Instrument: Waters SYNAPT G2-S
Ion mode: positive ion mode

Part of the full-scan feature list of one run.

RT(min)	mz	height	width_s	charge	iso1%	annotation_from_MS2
8.14	752.4847	6.1e3	17	-	-
8.14	798.9915	6.1e3	21	-	-
8.14	647.7208	5.5e3	33	-	-
8.14	515.9669	5.4e3	42	-	-
8.20	527.3261	1.3e5	12	2	58
8.20	549.3378	1.1e5	21	2	52
8.20	688.4244	7.3e4	12	2	67
8.20	710.4375	4.6e4	21	2	76
8.20	466.6129	3.2e4	12	3	73
8.20	732.4506	3.1e4	30	2	77
8.20	481.2881	3.0e4	21	3	72
8.20	495.9630	2.7e4	16	3	77
8.20	574.0118	2.6e4	12	3	78
8.20	451.9378	2.5e4	21	3	66
8.20	685.9464	2.0e4	17	2	70
8.20	579.3403	1.9e4	21	1	25
8.20	589.0184	1.7e4	34	-	-
8.20	707.9596	1.4e4	26	2	75
8.20	538.3459	1.3e4	21	-	-
8.20	603.3604	1.3e4	39	3	94
8.20	677.4344	1.2e4	25	-	-
8.20	729.9723	9.7e3	26	2	78
8.20	699.4461	9.3e3	16	-	-
8.20	618.0354	9.3e3	38	3	119
8.20	589.3526	8.8e3	30	-	-
8.20	632.7105	8.2e3	35	3	89
8.20	740.4399	7.7e3	21	-	-
8.20	139.9877	7.4e3	140	-	-
8.20	721.4590	6.8e3	25	-	-
8.20	813.4999	6.5e3	30	-	-
8.20	564.6650	6.1e3	37	-	-
8.20	596.3707	5.7e3	16	-	-
8.26	622.3858	1.6e5	12	2	63
8.26	644.3987	1.3e5	16	2	69
8.26	483.3007	1.1e5	25	-	-
8.26	505.3128	1.1e5	25	-	-
8.26	666.4120	9.1e4	16	2	67
8.26	529.9857	4.7e4	21	3	77
8.26	544.6608	3.4e4	21	3	86
8.26	641.9202	3.3e4	25	2	67
8.26	783.4853	3.2e4	26	2	77
8.26	559.3353	2.8e4	30	3	83
8.26	663.9335	2.3e4	25	2	71
8.26	535.3134	2.1e4	17	-	-
8.26	633.4080	2.0e4	25	2	79
8.26	805.4972	1.8e4	25	2	77
8.26	622.7086	1.7e4	39	3	85
8.26	655.4201	1.5e4	21	-	-
8.26	631.3741	1.1e4	25	-	-
8.26	650.4045	9.2e3	39	-	-
8.26	535.6478	7.3e3	26	-	-
8.26	666.7325	6.8e3	34	3	93
8.26	543.0096	6.6e3	17	-	-
8.26	621.0577	5.9e3	25	-	-
8.26	628.0405	5.3e3	38	-	-
8.26	652.7275	5.1e3	34	-	-
8.34	578.3599	2.0e5	14	2	60
8.34	600.3729	1.5e5	21	2	63
8.34	717.4456	9.5e4	14	2	73
8.34	739.4589	6.0e4	21	2	74
8.34	485.9604	5.1e4	21	3	82
8.34	500.6351	4.8e4	21	3	68
8.34	608.3640	4.4e4	26	-	-
8.34	575.8822	3.9e4	14	-	-
8.34	515.3107	3.9e4	25	3	78
8.34	761.4717	3.7e4	26	2	79
8.34	578.6834	3.5e4	18	3	89
8.34	597.8945	3.2e4	21	-	-
8.34	593.6935	2.6e4	16	3	57
8.34	567.3655	2.1e4	35	-	-
8.34	608.0327	1.9e4	34	-	-
8.34	736.9802	1.9e4	30	-	-
8.34	725.9400	1.3e4	42	-	-
8.34	728.4660	1.2e4	21	-	-
8.34	565.3361	1.1e4	18	-	-
8.34	608.7004	9.8e3	39	-	-
8.34	259.1694	9.5e3	43	-	-
8.34	686.4159	7.8e3	48	-	-
8.34	748.4491	6.2e3	12	-	-
8.34	669.4002	5.7e3	25	-	-
8.34	815.4929	4.3e3	34	-	-
8.41	651.4065	1.9e5	13	2	63
8.41	534.3339	1.9e5	25	2	53
8.41	673.4198	1.8e5	18	2	68
8.41	556.3471	1.7e5	21	-	-
8.41	695.4324	1.2e5	18	2	67
8.41	494.3213	6.6e4	14	-	-
8.41	534.6574	5.8e4	13	3	82
8.41	549.6677	4.6e4	21	3	56
8.41	670.9412	4.6e4	13	-	-
8.41	790.4929	4.4e4	26	2	86
8.41	564.0070	4.1e4	30	3	146
8.41	471.2848	4.1e4	21	3	76
8.41	681.4099	3.4e4	14	1	43
8.41	812.5048	2.9e4	25	2	92
8.41	662.4288	2.8e4	25	-	-
8.41	627.3813	2.4e4	23	3	93
8.41	642.0556	1.9e4	38	3	91
8.41	834.5183	1.8e4	25	2	80
8.41	660.3966	1.6e4	21	-	-
8.41	562.3533	1.5e4	34	-	-
8.41	656.7307	1.3e4	34	3	79
8.41	554.9963	1.0e4	38	-	-
8.41	628.3862	8.7e3	14	-	-
8.41	771.4675	6.8e3	51	-	-
8.41	625.3734	6.3e3	43	-	-
8.41	842.5096	5.7e3	26	-	-
8.41	274.1749	5.4e3	39	-	-
8.49	607.3806	2.5e5	14	2	63
8.49	629.3937	2.2e5	23	2	62
8.49	490.3082	1.3e5	14	-	-
8.49	746.4663	9.7e4	14	2	79
8.49	768.4796	6.1e4	23	2	75
8.49	490.6320	5.4e4	23	3	71
8.49	626.9155	5.2e4	14	-	-
8.49	519.9823	5.0e4	23	3	102
8.49	505.6418	5.0e4	23	-	-
8.49	583.3558	4.6e4	23	3	94
8.49	598.0304	3.6e4	30	3	101
8.49	612.7061	2.7e4	26	3	84
8.49	766.5018	1.8e4	26	-	-
8.49	661.4019	1.6e4	34	3	79
8.49	638.3815	1.5e4	21	-	-
8.49	776.9736	1.2e4	39	-	-
8.49	584.3576	1.1e4	18	-	-
8.49	635.3976	1.1e4	48	-	-
8.49	727.4413	8.1e3	60	-	-
8.49	665.4070	7.3e3	35	-	-
8.49	633.3819	5.8e3	42	-	-
8.49	303.1956	5.6e3	38	-	-
8.49	252.1622	5.0e3	43	-	-
8.55	568.3364	1.9e6	14	-	-	LPC 22:6, C30H50NO7P [M+H]+
8.55	585.3678	2.2e5	26	2	59
8.55	702.4405	1.7e5	18	2	75
8.55	724.4537	1.2e5	21	2	73
8.55	554.0044	5.2e4	21	3	88
8.55	699.9623	5.1e4	13	-	-
8.55	582.8896	4.7e4	13	-	-
8.55	819.5136	4.5e4	21	2	84
8.55	568.6799	4.5e4	21	3	83
8.55	475.9568	3.9e4	26	3	99
8.55	841.5259	3.5e4	21	-	-
8.55	550.3276	3.2e4	26	-	-
8.55	691.4480	3.1e4	18	-	-
8.55	632.0536	2.5e4	21	3	99
8.55	646.7282	2.0e4	21	3	97
8.55	827.5086	1.4e4	39	1	49
8.55	594.3546	1.2e4	30	-	-
8.55	763.5005	7.8e3	26	-	-
8.55	281.1829	7.5e3	46	-	-
8.55	690.7532	7.2e3	39	3	113
8.55	310.2037	6.4e3	30	-	-
8.55	821.5402	6.4e3	30	-	-
8.55	777.5161	6.1e3	35	-	-
8.55	230.1492	5.8e3	34	-	-
8.55	208.1365	4.8e3	34	-	-
8.64	520.3371	2.9e6	16	1	27	LPC 18:2, C26H50NO7P [M+H]+
8.64	658.4147	2.2e5	16	2	68
8.64	563.3545	1.8e5	16	2	57
8.64	541.3418	1.7e5	13	1	15
8.64	680.4274	1.7e5	16	2	71
8.64	775.4874	8.9e4	21	1	44
8.64	655.9363	7.0e4	13	-	-
8.64	797.5002	5.8e4	21	-	-
8.64	524.6543	4.9e4	13	3	80
8.64	539.3295	4.0e4	21	3	82
8.64	602.7021	3.5e4	35	3	95
8.64	647.4232	3.5e4	25	-	-
8.64	545.3386	3.0e4	16	-	-
8.64	617.3779	2.7e4	16	3	92
8.64	523.3422	2.3e4	21	-	-
8.64	667.4049	2.1e4	21	-	-
8.64	764.4976	1.7e4	25	-	-
8.64	689.4188	1.4e4	30	-	-
8.64	145.1221	1.4e4	64	-	-
8.64	680.7508	1.4e4	39	3	90
8.64	799.4966	1.3e4	39	-	-
8.64	595.3656	1.0e4	48	-	-
8.64	695.7608	9.1e3	21	-	-
8.64	189.1481	9.0e3	55	-	-
8.64	237.1572	6.5e3	39	-	-
8.64	101.0960	4.1e3	34	-	-
8.70	614.3886	2.7e5	26	2	64
8.70	636.4018	2.2e5	21	-	-
8.70	519.3258	1.7e5	25	-	-
8.70	731.4615	1.5e5	21	2	72
8.70	753.4739	1.1e5	26	2	73
8.70	573.3522	6.2e4	18	3	83
8.70	611.9105	5.8e4	13	-	-
8.70	509.9796	5.7e4	26	-	-
8.70	588.0278	4.7e4	21	3	88
8.70	728.9827	4.2e4	13	2	85
8.70	739.4501	3.2e4	13	-	-
8.70	603.3966	3.2e4	13	-	-
8.70	848.5350	3.1e4	13	-	-
8.70	651.7350	2.3e4	21	3	65
8.70	666.0762	1.4e4	48	-	-
8.70	203.1637	1.1e4	61	-	-
8.70	639.3912	1.1e4	52	-	-
8.70	666.7421	9.7e3	39	-	-
